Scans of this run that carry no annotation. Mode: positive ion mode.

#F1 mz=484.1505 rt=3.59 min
189.054:4 205.053:4 213.054:4 227.070:6 229.048:7 229.088:19 230.053:4 243.100:11 251.068:7 252.074:10 253.073:5 259.097:100 260.101:15 369.109:6 372.111:3 378.115:3 379.102:4

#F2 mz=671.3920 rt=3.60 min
81.032:23 125.055:11 177.164:4 183.101:7 186.944:5 203.179:6 243.176:28 244.180:8 261.949:4 267.030:4 313.102:4 327.159:8 345.242:71 346.244:27 347.248:8 349.141:100 350.144:19 351.157:10 368.120:4 421.148:4 443.118:5 658.210:4

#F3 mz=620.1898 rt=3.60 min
213.056:50 228.913:41 229.089:64 272.068:46 287.944:38 295.158:64 296.084:67 300.999:38 335.105:43 340.100:39 346.994:41 362.094:58 362.238:58 387.110:62 388.111:52 392.131:100 393.289:51 395.112:49 401.116:100 407.141:45 506.658:67 530.150:45

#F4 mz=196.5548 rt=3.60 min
106.026:11 115.030:10 129.067:10 133.171:7 134.017:12 142.047:21 143.024:23 152.033:18 155.083:15 157.064:7 161.037:100 162.047:7 166.074:8 167.035:8 170.040:99 175.045:7 176.033:5 179.047:26 180.054:5 182.052:30 191.056:9 193.059:47

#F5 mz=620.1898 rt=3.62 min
163.147:42 207.069:57 228.052:58 250.001:48 263.943:43 265.081:44 267.028:57 268.078:51 272.079:68 277.019:48 285.046:88 315.049:56 354.941:57 359.163:55 401.110:100 407.081:58 419.193:54 476.000:53 506.153:68 507.150:76 515.178:50 558.015:51

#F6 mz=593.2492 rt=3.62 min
229.082:8 243.171:8 244.179:10 257.061:11 258.066:6 265.076:14 266.078:7 267.096:7 269.077:6 273.074:7 275.075:24 285.044:6 303.055:13 331.046:5 337.105:14 346.241:13 349.142:100 350.148:26 371.102:30 372.103:13 379.102:7 476.138:18

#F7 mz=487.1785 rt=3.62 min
189.054:5 205.048:4 217.048:10 229.050:12 229.086:22 241.081:3 243.101:13 245.122:3 259.096:100 260.102:12 261.103:4 281.077:5

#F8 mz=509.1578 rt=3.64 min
251.068:46 252.074:8 265.084:7 269.080:8 281.079:100 282.082:16 299.089:21 300.095:4

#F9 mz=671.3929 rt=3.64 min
82.033:4 125.057:12 163.143:5 183.103:5 205.019:4 243.173:38 244.174:7 259.090:4 281.082:4 327.161:6 330.114:5 344.249:6 345.242:84 346.196:5 346.245:29 347.257:5 347.971:4 349.141:100 350.146:40 399.113:7 434.159:6 441.139:5

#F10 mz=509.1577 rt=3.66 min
251.069:55 252.071:11 265.084:12 269.078:10 281.079:100 282.082:14 299.091:21 300.100:4

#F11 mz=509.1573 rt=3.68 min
251.069:54 252.073:7 265.083:10 269.080:12 281.078:100 282.083:23 283.085:4 299.088:22 300.091:5

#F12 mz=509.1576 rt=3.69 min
251.067:49 252.071:8 265.085:10 269.080:9 270.084:3 280.132:4 281.079:100 282.082:22 299.092:15 300.098:3

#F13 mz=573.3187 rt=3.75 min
81.030:25 107.085:4 125.056:25 143.070:3 147.116:5 159.033:4 183.098:6 203.178:4 229.086:5 243.172:49 244.172:10 251.066:8 261.181:5 327.163:7 343.216:3 345.240:100 346.244:30 347.250:3 349.142:82 350.145:7 361.056:4

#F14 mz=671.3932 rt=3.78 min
81.031:13 125.058:23 147.117:6 204.177:4 241.083:4 243.176:29 244.173:8 257.072:5 303.051:5 330.110:5 345.240:57 346.242:33 347.245:6 348.048:4 349.143:100 350.142:19 351.152:5 399.121:4 401.121:6 402.109:5 429.125:4 434.098:5

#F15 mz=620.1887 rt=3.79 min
229.082:36 248.047:40 261.037:36 265.051:41 290.922:37 295.154:92 305.087:39 309.955:36 318.041:44 333.080:35 361.245:96 377.104:56 378.982:39 379.267:35 392.162:39 393.300:51 395.129:51 401.117:100 422.157:36 498.762:40 506.149:96 540.005:43

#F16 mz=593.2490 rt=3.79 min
213.056:5 229.083:6 244.176:5 245.113:5 257.061:8 265.081:11 266.076:7 275.081:5 304.058:8 331.229:7 337.106:4 349.141:100 350.147:13 351.150:5 361.237:5 362.126:5 365.103:6 371.107:14 372.106:7 380.115:12 476.134:19 477.139:7

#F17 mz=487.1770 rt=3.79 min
189.053:7 229.051:7 229.087:24 230.092:5 243.102:10 244.072:4 259.097:100 260.101:22 272.070:3 370.082:3 386.119:3

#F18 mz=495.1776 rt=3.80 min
229.087:4 251.069:45 265.084:100 266.087:16 267.100:35 268.099:10 269.083:13 387.116:4

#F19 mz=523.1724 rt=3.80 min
159.029:6 175.038:9 177.197:5 199.092:5 229.088:8 259.099:14 260.095:5 265.083:100 266.086:22 267.100:43 268.103:10 274.058:7 281.079:67 282.081:10 293.057:7 299.088:27 386.105:7 411.139:7 411.659:8 420.138:10 447.086:5 520.134:6

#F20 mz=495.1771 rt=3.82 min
251.067:34 252.071:5 265.083:100 266.088:12 267.099:29 269.078:7 285.112:4

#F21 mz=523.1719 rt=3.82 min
141.020:3 159.035:6 229.086:6 259.098:3 265.083:100 266.085:26 267.098:37 281.078:52 282.080:7 285.111:8 296.073:3 297.056:4 297.106:3 299.089:11 300.091:5 369.107:5 371.132:3 395.105:4 406.123:3 412.157:3 489.494:4

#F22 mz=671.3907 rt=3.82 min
81.030:14 81.069:5 95.084:6 107.084:4 125.057:10 163.150:4 183.095:4 204.183:4 243.176:36 244.172:6 271.063:3 345.240:70 346.242:46 347.247:6 349.142:100 350.140:23 351.151:4 351.169:6 383.054:4 387.111:4 430.133:4 435.135:4

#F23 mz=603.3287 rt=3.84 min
81.031:29 125.056:17 183.096:13 227.068:4 229.082:5 243.052:4 243.171:44 244.175:7 248.059:4 281.079:20 283.064:5 290.080:6 333.062:4 343.230:5 345.241:100 346.245:23 349.141:67 350.149:6 363.263:4 371.098:4 386.112:6 491.143:3

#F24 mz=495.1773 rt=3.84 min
251.070:27 252.073:9 265.084:100 266.086:12 267.099:45 268.104:8 269.078:10 272.072:4 380.114:7 384.117:3 387.110:5 394.124:3

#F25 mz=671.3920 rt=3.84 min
81.031:11 125.057:17 141.022:7 147.115:7 163.152:8 203.180:7 229.048:6 243.173:28 244.169:5 255.283:4 279.087:5 345.243:67 346.245:35 347.245:4 349.079:4 349.140:100 350.144:37 351.147:4 401.118:6 426.151:5 435.134:7 476.118:4

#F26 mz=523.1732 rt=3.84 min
107.083:5 213.060:5 259.099:4 260.106:5 263.097:5 265.084:100 266.092:11 267.101:30 269.216:4 281.080:48 282.087:4 287.069:4 288.086:5 291.065:6 299.095:10 341.110:4 369.096:6 371.102:8 380.106:4 384.146:4 388.116:4 401.103:5

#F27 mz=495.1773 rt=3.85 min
251.067:32 252.070:5 265.084:100 266.088:13 267.099:40 268.103:4 285.111:4

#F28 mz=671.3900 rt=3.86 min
81.030:17 125.055:10 159.037:3 163.147:5 243.174:18 244.176:8 267.096:3 287.010:4 313.069:3 345.238:60 346.242:19 349.141:100 350.114:4 350.143:27 351.141:5 367.140:3 414.140:3 419.147:3 429.282:3 441.106:3

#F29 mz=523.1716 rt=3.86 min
141.019:5 191.045:4 229.082:5 265.084:100 266.086:16 267.096:25 280.127:4 281.043:7 281.078:60 282.085:5 285.117:4 290.948:4 293.139:6 299.089:8 303.093:4 311.111:4 371.106:5 387.113:6 395.194:4 411.139:5 507.494:4 521.125:5

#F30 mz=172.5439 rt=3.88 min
84.956:6 91.056:10 119.138:8 121.155:6 128.061:17 132.001:37 139.044:14 140.018:13 147.044:9 150.014:100 152.026:22 159.968:7 161.037:10 170.041:52

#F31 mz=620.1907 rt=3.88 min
161.131:33 175.151:36 211.064:33 229.085:100 252.121:33 259.167:39 266.069:65 279.072:36 281.093:50 285.043:36 293.135:31 295.154:78 359.212:40 361.228:67 385.123:41 401.094:36 410.134:58 467.172:33 474.976:32 476.138:51 506.153:46 540.018:33

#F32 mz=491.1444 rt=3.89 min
189.050:7 205.046:4 229.049:6 229.089:18 230.089:9 243.100:11 245.115:10 251.068:38 259.096:21 260.100:28 261.101:10 261.188:6 265.084:100 266.088:14 267.100:17 272.071:6 281.076:7 285.109:7 290.082:5 380.117:4 386.108:11 387.120:4

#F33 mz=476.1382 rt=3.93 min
229.085:27 230.089:4 245.120:9 251.068:100 252.069:7 266.068:3 269.079:17

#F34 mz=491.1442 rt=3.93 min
213.050:5 229.047:6 229.083:27 230.090:6 245.111:4 246.123:5 251.071:26 259.095:34 260.096:15 261.104:6 261.184:6 263.067:7 265.084:100 266.091:12 267.100:16 269.072:5 272.070:5 275.070:5 281.077:8 371.119:4 386.107:16 395.125:9

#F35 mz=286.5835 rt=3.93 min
81.070:10 131.047:8 134.020:9 143.110:9 147.042:9 166.085:10 201.057:8 201.089:16 211.073:10 216.064:11 229.085:81 230.094:10 244.065:18 248.056:9 257.063:9 266.071:29 266.101:13 267.046:9 273.065:48 275.076:100 276.897:10 283.091:35

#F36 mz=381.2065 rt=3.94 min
199.058:6 213.056:7 215.032:9 229.088:20 248.058:6 257.078:21 259.097:6 266.069:37 267.035:6 271.096:12 275.073:10 276.084:5 283.106:7 303.053:8 313.144:100 314.152:9 362.109:15 370.117:5 371.108:45 372.109:5 377.288:5 381.202:10

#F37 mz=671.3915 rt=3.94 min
81.031:7 125.058:11 141.021:4 143.068:3 243.172:17 244.176:7 330.107:3 345.241:60 346.243:31 347.244:4 349.101:5 349.141:100 350.144:19 351.158:3 441.144:5

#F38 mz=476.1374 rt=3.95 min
229.086:37 230.089:7 245.117:11 246.120:4 251.068:100 252.073:7 257.063:4 266.071:5 269.080:19 275.073:4 371.104:10

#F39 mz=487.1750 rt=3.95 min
175.039:8 189.052:4 213.054:4 217.046:7 227.064:6 229.051:10 229.086:23 243.100:11 245.112:4 259.097:100 260.100:21 281.070:4 379.119:6 386.100:3

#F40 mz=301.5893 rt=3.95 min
135.079:18 159.037:11 163.073:15 176.918:10 205.064:13 209.076:10 220.935:12 229.030:10 232.104:25 241.084:10 243.169:11 244.065:12 253.048:11 266.044:11 266.074:14 269.112:10 271.028:11 272.074:11 273.055:21 281.075:26 288.007:10 290.080:100

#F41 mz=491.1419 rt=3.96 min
229.085:11 243.101:6 245.112:4 251.067:23 252.070:3 259.096:12 260.100:17 265.084:100 266.088:9 267.103:14 269.079:3 281.075:5 285.109:3 290.080:4 386.111:12 387.114:4

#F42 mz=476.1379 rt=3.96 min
229.087:25 230.090:7 245.116:9 251.068:100 252.073:9 257.062:4 269.080:17 371.106:6 380.114:4

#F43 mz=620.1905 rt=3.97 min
212.077:32 229.087:39 243.058:35 251.068:33 259.095:38 272.070:38 279.080:35 281.077:39 288.099:31 293.138:38 296.075:38 297.192:42 303.054:63 319.070:40 347.046:31 361.233:74 390.667:32 393.099:41 401.119:59 413.162:31 506.146:79 506.650:100

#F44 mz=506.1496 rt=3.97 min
229.085:8 251.069:43 252.071:5 259.097:28 260.102:4 265.083:11 269.082:9 281.080:100 282.080:11 299.090:19

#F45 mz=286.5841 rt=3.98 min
120.023:7 133.040:8 141.069:5 151.051:6 155.082:6 159.049:6 162.048:6 183.096:7 187.034:5 213.054:10 214.058:12 219.055:5 229.087:100 245.774:6 257.048:12 257.075:8 258.070:6 266.071:41 273.064:33 274.061:5 275.075:57 284.107:8

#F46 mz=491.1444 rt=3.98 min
213.054:4 229.088:5 230.051:3 230.086:7 243.098:8 244.104:4 245.117:6 251.068:13 259.096:26 260.100:26 265.083:100 266.088:16 267.098:8 269.079:4 272.077:4 281.075:6 285.113:4 380.113:4 386.109:21 387.116:3

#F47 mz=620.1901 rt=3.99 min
185.058:16 217.049:21 223.049:18 229.087:24 248.981:19 259.095:16 281.091:27 290.083:29 296.124:23 303.057:24 361.246:29 363.247:21 371.102:20 380.267:17 386.300:21 392.109:32 401.121:100 402.115:26 478.192:21 506.146:34 527.173:16 540.007:41

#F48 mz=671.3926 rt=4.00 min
81.031:8 125.058:15 135.116:4 163.148:7 183.100:7 195.055:3 203.179:4 243.171:27 244.176:9 345.241:70 346.247:23 347.245:7 349.141:100 350.149:13 400.120:3 401.113:7 429.118:4 579.095:3

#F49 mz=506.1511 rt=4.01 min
213.059:3 229.086:16 245.124:3 251.070:58 252.075:4 259.097:39 260.101:6 265.085:8 269.078:12 280.134:5 281.079:100 282.080:10 299.091:24 401.116:4

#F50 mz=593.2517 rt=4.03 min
90.976:8 183.081:9 229.088:18 230.090:8 248.062:8 257.069:9 265.083:20 266.068:9 267.031:8 267.067:7 271.114:7 275.072:18 303.053:12 345.244:13 346.252:11 349.141:100 350.150:25 363.112:7 371.100:25 372.107:7 380.111:10 476.145:14

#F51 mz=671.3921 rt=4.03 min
81.031:17 107.088:4 125.056:13 163.148:4 183.100:4 243.174:21 244.172:4 259.100:6 261.178:3 345.240:87 346.244:40 347.244:5 349.139:100 350.147:33 363.248:4 401.110:4 417.123:3 435.137:4 441.219:4

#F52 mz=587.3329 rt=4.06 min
81.029:24 107.084:12 125.055:49 239.070:10 243.172:56 248.056:14 265.081:39 271.091:11 275.075:13 285.039:13 285.114:13 297.111:15 327.162:68 328.162:11 331.224:17 345.241:100 346.240:31 349.142:63 362.098:12 371.105:36 380.105:12 476.141:16

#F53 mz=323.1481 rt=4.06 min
145.068:6 173.144:6 187.039:7 191.034:7 199.072:9 211.079:8 213.055:8 227.070:8 239.069:11 241.050:14 255.060:13 259.095:6 260.104:5 271.099:14 272.064:8 281.080:100 282.081:19 290.077:10 297.114:18 299.089:28 300.092:7 323.144:29

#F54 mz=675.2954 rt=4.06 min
81.069:6 82.034:7 107.084:6 125.058:13 144.073:6 203.176:7 215.062:4 229.091:5 313.041:4 345.239:24 346.239:7 349.141:100 349.192:6 350.146:50 351.149:8 351.171:6 371.058:5 388.116:6 422.668:5 544.347:5 610.980:5 657.195:6

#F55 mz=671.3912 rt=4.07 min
81.031:7 125.057:12 147.113:3 243.173:11 345.241:44 346.244:26 349.077:5 349.142:100 350.144:17 382.668:4

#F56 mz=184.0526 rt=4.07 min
87.950:24 95.048:24 95.084:50 115.975:37 123.079:30 130.973:20 133.023:24 141.078:21 141.956:21 147.042:34 152.032:20 155.081:28 159.968:39 160.013:33 161.035:100 163.083:28 165.164:21 170.040:96 171.078:26 179.013:35 179.046:23 182.121:23

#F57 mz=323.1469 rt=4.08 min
117.074:3 141.068:3 191.035:4 211.075:4 213.052:4 227.071:4 229.088:3 239.073:14 241.047:8 243.104:3 253.092:3 255.065:13 271.098:4 272.068:4 281.079:100 282.083:25 283.076:4 297.110:7 299.094:9 300.100:7 302.098:3 323.148:16

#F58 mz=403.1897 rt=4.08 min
80.948:47 97.066:14 149.014:15 174.990:16 198.985:15 221.035:17 227.063:15 230.089:20 275.098:15 279.091:18 281.085:17 293.098:15 334.119:32 335.123:24 345.245:23 348.090:14 371.105:100 373.015:15 380.109:36 386.094:16 392.704:14 393.132:15

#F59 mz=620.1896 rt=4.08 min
107.086:43 139.072:44 229.056:43 229.083:72 259.093:100 275.081:47 281.071:60 285.042:53 287.073:50 311.946:61 361.225:57 365.108:55 374.965:44 377.093:55 387.083:46 393.116:46 393.312:52 393.718:55 401.112:79 498.152:50 506.652:84 507.143:53

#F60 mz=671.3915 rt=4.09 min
81.031:16 125.058:9 141.025:7 243.170:32 345.240:65 346.244:39 347.239:9 349.061:5 349.141:100 350.148:15 426.140:3 441.141:3

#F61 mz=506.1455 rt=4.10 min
229.047:4 229.085:20 251.068:58 252.070:5 259.098:33 260.098:6 265.079:9 266.092:3 267.099:4 269.080:7 281.077:100 282.084:13 299.092:24 322.113:4 401.119:5

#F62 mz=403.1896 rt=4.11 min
80.947:43 82.941:13 135.004:13 163.149:12 173.081:17 181.075:13 213.054:19 229.084:22 243.169:12 266.068:13 269.079:15 275.073:25 303.048:13 335.126:55 344.761:13 359.886:16 371.103:100 374.967:13 380.113:20 384.103:21 401.217:13 403.184:67

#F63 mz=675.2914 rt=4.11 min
81.030:8 125.055:8 147.121:5 191.936:5 203.173:6 235.146:5 237.189:4 243.172:9 281.076:4 312.107:5 345.239:23 346.243:16 349.142:100 350.147:51 351.140:12 355.125:5 355.144:6 386.104:5 432.097:4 442.061:4 449.097:6 583.961:5

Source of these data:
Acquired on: maXis 4G
Study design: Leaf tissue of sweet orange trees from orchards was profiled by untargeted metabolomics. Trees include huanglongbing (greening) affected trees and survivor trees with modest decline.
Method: maXis 4G LC-MS
Run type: blank
Study: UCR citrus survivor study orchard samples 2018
